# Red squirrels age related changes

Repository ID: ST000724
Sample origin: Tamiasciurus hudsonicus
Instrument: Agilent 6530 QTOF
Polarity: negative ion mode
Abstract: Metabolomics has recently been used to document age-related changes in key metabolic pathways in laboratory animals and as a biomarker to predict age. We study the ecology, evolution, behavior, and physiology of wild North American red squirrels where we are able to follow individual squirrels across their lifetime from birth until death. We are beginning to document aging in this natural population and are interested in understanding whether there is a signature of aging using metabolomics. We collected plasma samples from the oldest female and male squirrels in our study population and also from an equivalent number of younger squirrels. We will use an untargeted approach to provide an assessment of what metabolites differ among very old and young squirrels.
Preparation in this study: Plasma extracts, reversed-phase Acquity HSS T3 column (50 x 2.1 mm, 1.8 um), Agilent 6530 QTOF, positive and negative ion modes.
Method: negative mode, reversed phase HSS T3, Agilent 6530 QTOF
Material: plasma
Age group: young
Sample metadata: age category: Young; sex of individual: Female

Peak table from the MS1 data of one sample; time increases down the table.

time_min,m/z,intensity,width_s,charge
19.50,279.866,1.3e3,4,-
19.50,523.327,1.2e3,5,1
19.51,430.281,3.6e3,8,1
19.51,134.865,1.5e3,15,-
19.51,405.264,4.7e3,5,1
19.51,145.929,1.3e3,9,-
19.52,233.861,1.6e3,33,-
19.53,627.374,2.2e3,5,-
19.55,139.112,2.0e3,5,-
19.55,146.934,1.5e3,34,-
19.55,625.355,1.5e3,6,1
19.56,377.271,1.2e3,7,1
19.56,211.133,2.1e3,5,1
19.56,269.837,1.5e3,11,-
19.56,271.835,1.4e3,31,-
19.57,517.247,1.8e3,5,1
19.57,265.852,1.4e3,15,-
19.58,335.223,2.5e3,6,1
19.58,215.869,2.0e3,32,-
19.58,546.298,1.8e3,5,-
19.58,407.279,1.2e3,4,-
19.60,611.343,1.7e3,3,1
19.61,242.947,2.1e3,15,-
19.61,257.819,1.9e3,32,-
19.61,498.289,1.2e3,14,-
19.62,215.165,3.0e3,5,-
19.62,217.865,1.2e3,33,-
19.63,301.202,2.9e3,6,1
19.63,580.325,1.3e3,4,1
19.63,209.833,1.3e3,32,-
19.64,201.889,1.7e3,33,-
19.65,621.292,1.8e3,6,1
19.65,219.847,1.5e3,26,-
19.67,178.976,1.5e3,68,-
19.68,242.945,2.1e3,43,-
19.68,995.661,1.8e3,4,1
19.68,333.204,1.5e3,6,-
19.69,581.219,4.9e3,5,1
19.69,333.208,1.6e3,4,-
19.69,604.207,1.2e3,4,1
19.71,633.328,1.3e3,5,1
19.72,531.225,4.3e3,5,1
19.73,532.227,1.5e3,4,1
19.74,317.212,3.1e3,5,1
19.76,287.612,1.2e3,35,-
19.77,265.852,1.3e3,14,-
19.77,289.122,1.3e3,20,-
19.79,523.328,4.0e3,5,1
19.79,513.299,1.7e3,5,-
19.80,243.196,2.4e3,5,1
19.81,479.190,1.5e3,6,1
19.81,479.193,1.8e3,3,1
19.83,483.291,1.4e3,7,1
19.84,405.264,1.4e3,8,1
19.85,233.154,6.1e3,5,1
19.85,233.864,1.2e3,11,-
19.86,239.165,3.4e3,5,1
19.86,287.614,1.2e3,5,2
19.88,375.202,4.6e3,11,1
19.94,279.867,1.4e3,27,-
19.96,621.363,3.2e3,4,1
19.96,455.243,1.4e3,5,-
19.97,387.254,1.9e3,4,-
19.97,455.238,1.5e3,4,1
19.97,423.232,1.2e3,4,-
19.99,580.324,1.2e3,5,1
20.00,867.599,1.2e3,3,-
20.01,611.287,2.3e3,6,1
20.01,624.260,1.9e3,6,1
20.01,642.177,2.4e3,5,1
20.01,415.195,2.2e3,5,-
20.02,604.203,4.5e3,5,1
20.02,827.553,3.9e3,4,1
20.02,651.484,3.1e3,3,1
20.02,542.333,2.5e3,6,1
20.03,614.232,1.6e3,6,1
20.03,300.066,1.4e3,5,-
20.04,640.180,2.4e3,6,1
20.04,430.280,1.9e3,4,1
20.05,611.373,1.1e3,5,1
20.06,496.270,1.3e3,8,1
20.07,495.258,2.3e3,5,-
20.07,129.936,1.4e3,49,-
20.10,583.308,1.4e3,6,1
20.11,190.928,1.6e3,67,-
20.13,397.223,3.5e3,5,1
20.14,136.892,1.4e3,28,-
20.15,289.121,1.4e3,26,-
20.16,215.869,2.0e3,61,-
20.16,217.866,1.5e3,19,-
20.16,430.316,3.0e3,5,1
20.17,207.836,3.4e3,31,-
20.19,257.819,1.8e3,15,-
20.19,505.206,1.7e3,5,1
20.19,269.838,1.7e3,32,-
20.19,257.175,1.6e3,6,-
20.19,634.266,1.6e3,10,-
20.20,407.279,2.6e3,5,1
20.20,556.249,2.2e3,10,1
20.20,281.862,1.4e3,6,-
